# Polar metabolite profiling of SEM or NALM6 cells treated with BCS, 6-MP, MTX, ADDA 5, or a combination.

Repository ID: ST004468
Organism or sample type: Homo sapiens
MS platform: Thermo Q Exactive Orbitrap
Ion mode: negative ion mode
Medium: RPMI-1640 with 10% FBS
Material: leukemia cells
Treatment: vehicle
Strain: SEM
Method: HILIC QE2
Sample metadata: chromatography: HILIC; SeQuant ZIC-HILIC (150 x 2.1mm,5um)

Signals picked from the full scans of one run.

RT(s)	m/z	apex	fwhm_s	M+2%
362	225.998	4.2e5	4	-
362	205.975	3.9e5	10	-
362	261.966	3.9e5	4	-
362	156.002	3.7e5	10	-
362	396.933	3.6e5	7	-
362	156.997	3.6e5	4	-
362	198.987	3.5e5	12	-
362	316.039	3.4e5	6	-
362	310.986	3.4e5	5	-
362	286.920	3.2e5	4	-
362	229.999	3.0e5	6	-
362	176.985	2.9e5	10	-
362	244.007	2.9e5	11	-
362	246.024	2.8e5	4	-
362	309.993	2.6e5	6	-
362	218.990	2.6e5	6	-
362	125.008	2.2e5	4	-
362	428.931	2.1e5	4	-
362	241.974	2.0e5	11	-
364	258.094	1.0e6	3	-
364	258.000	9.9e5	10	-
364	139.999	9.7e5	10	-
364	256.974	6.8e5	4	-
364	201.022	5.9e5	10	-
364	177.980	5.5e5	10	-
364	228.997	4.6e5	4	-
364	214.010	3.9e5	10	-
364	199.023	3.7e5	10	-
364	366.987	3.1e5	13	-
364	242.176	2.0e5	4	-
365	257.869	8.3e5	7	-
367	151.982	2.9e6	7	-
367	165.998	2.4e6	6	-
367	136.995	7.4e5	6	-
367	292.964	3.8e5	4	-
367	289.982	3.7e5	3	-
368	233.982	3.5e6	4	10
368	245.972	3.5e6	4	-
368	199.010	3.3e6	12	-
368	277.943	3.2e6	4	7
368	245.981	2.7e6	4	10
368	380.986	2.6e6	6	14
368	426.937	2.0e6	6	-
368	272.002	2.0e6	4	-
368	274.000	2.0e6	4	-
368	135.987	1.9e6	10	-
368	216.979	1.8e6	12	-
368	154.964	1.6e6	10	-
368	230.982	1.6e6	4	-
368	398.956	1.5e6	5	-
368	274.980	1.4e6	6	-
368	228.979	1.3e6	4	-
368	106.997	1.3e6	4	-
368	492.932	1.2e6	10	14
368	175.011	1.2e6	10	-
368	196.980	1.1e6	4	-
368	162.003	9.2e5	10	-
368	255.233	8.5e5	6	-
368	256.974	8.3e5	4	-
368	229.977	7.4e5	4	-
368	270.042	7.1e5	6	-
368	229.959	6.6e5	4	-
368	184.962	5.8e5	6	-
368	139.987	5.7e5	6	-
368	368.009	5.6e5	6	-
368	168.047	5.4e5	6	-
368	164.019	5.3e5	6	-
368	642.948	5.1e5	3	-
368	167.989	4.6e5	10	-
368	198.002	4.3e5	10	-
368	336.020	4.2e5	7	-
368	76.748	4.2e5	10	-
368	258.020	3.9e5	3	-
368	138.969	3.9e5	10	-
368	305.979	3.9e5	3	-
368	352.015	3.7e5	6	-
368	185.988	3.1e5	9	-
368	369.002	3.1e5	6	-
368	261.948	3.0e5	5	-
368	288.974	3.0e5	7	-
368	242.176	2.6e5	6	-
368	202.014	2.5e5	7	-
368	173.027	2.5e5	10	-
368	365.975	2.4e5	6	-
368	291.974	2.3e5	6	-
368	278.993	2.3e5	6	-
368	338.958	2.2e5	7	-
368	226.018	2.2e5	8	-
368	593.960	2.2e5	4	-
368	627.947	2.0e5	6	-
370	124.000	3.7e6	6	-
370	147.031	3.6e6	6	-
370	190.037	3.5e6	6	-
370	258.978	3.2e6	6	-
370	85.029	3.1e6	6	-
370	112.990	3.0e6	6	-
370	182.010	2.6e6	16	-
370	233.031	2.6e6	3	-
370	164.990	2.2e6	4	-
370	121.001	2.2e6	4	-
370	145.015	2.1e6	6	-
370	124.995	2.0e6	4	-
370	167.006	1.9e6	6	-
370	201.992	1.9e6	10	-
370	198.015	1.8e6	10	19
370	83.014	1.6e6	6	-
370	203.995	1.5e6	10	-
370	258.090	1.5e6	4	11
370	212.985	1.5e6	10	-
370	139.006	1.4e6	4	-
370	123.016	1.4e6	4	-
370	244.973	1.3e6	6	-
370	171.016	1.2e6	12	-
370	154.986	1.1e6	6	-
370	175.026	9.3e5	6	-
370	183.000	8.8e5	4	-
370	226.009	8.4e5	4	-
370	108.005	8.4e5	4	-
370	135.058	8.0e5	6	-
370	128.037	7.8e5	6	-
370	135.031	7.7e5	9	-
370	212.076	7.5e5	6	-
370	201.002	7.4e5	10	-
370	226.997	7.1e5	6	-
370	208.986	7.0e5	6	-
370	154.997	6.6e5	6	-
370	134.008	6.2e5	10	-
370	148.995	6.1e5	10	-
370	123.988	6.1e5	4	-
370	214.988	5.8e5	10	-
370	203.083	5.8e5	6	-
370	257.876	5.7e5	4	-
370	202.988	5.6e5	6	-
370	170.020	5.4e5	10	-
370	122.026	5.3e5	7	-
370	151.995	5.3e5	6	-
370	258.969	5.1e5	3	-
370	168.013	4.9e5	4	-
370	174.985	4.8e5	4	-
370	197.978	4.8e5	4	-
370	333.042	4.5e5	6	-
370	199.991	4.5e5	4	-
370	257.955	4.5e5	7	-
370	115.005	4.3e5	6	-
370	383.046	4.3e5	6	-
370	192.031	4.2e5	10	-
370	152.037	4.1e5	9	-
370	178.993	4.1e5	6	-
370	321.000	4.0e5	6	-
370	177.041	4.0e5	4	-
370	141.021	4.0e5	6	-
370	127.005	3.8e5	4	-
370	188.985	3.8e5	10	-
370	241.021	3.6e5	4	-
370	258.011	3.3e5	6	-
370	212.057	3.2e5	4	-
370	229.083	3.1e5	4	-
370	157.124	2.7e5	6	-
370	139.030	2.7e5	4	-
370	138.992	2.5e5	6	-
370	177.998	2.4e5	6	-
370	425.003	2.4e5	10	-
370	196.041	2.4e5	10	-
370	257.947	2.2e5	5	-
370	319.002	2.1e5	6	-
370	246.969	2.0e5	6	-
371	245.015	3.9e6	10	-
371	269.039	3.6e6	6	-
371	335.016	3.0e6	9	-
371	367.006	2.6e6	6	-
371	351.011	1.8e6	6	-
371	277.989	1.2e6	7	-
371	347.026	1.2e6	4	-
371	245.039	1.1e6	6	-
371	594.979	9.2e5	6	-
371	395.945	9.2e5	3	-
371	277.009	8.0e5	6	-
371	395.941	5.9e5	7	-
371	416.947	5.7e5	6	-
371	587.995	5.4e5	6	-
371	283.264	4.9e5	6	-
371	413.084	4.8e5	6	-
371	307.126	4.2e5	9	-
371	395.046	2.9e5	7	-
371	588.988	2.7e5	3	-
371	289.029	2.6e5	6	-
371	396.173	2.5e5	6	-
371	372.958	2.2e5	6	-
371	364.052	2.1e5	3	-
371	261.009	2.9e5	4	-
371	277.018	2.0e5	7	-
374	395.181	5.5e5	7	-
374	291.008	3.8e5	4	-
374	247.011	2.5e5	4	-
374	406.991	2.3e5	6	-
374	233.016	2.2e5	6	-
374	393.037	2.0e5	4	-
379	335.017	3.9e6	4	12
379	350.975	3.8e6	4	-
379	245.972	3.7e6	4	4
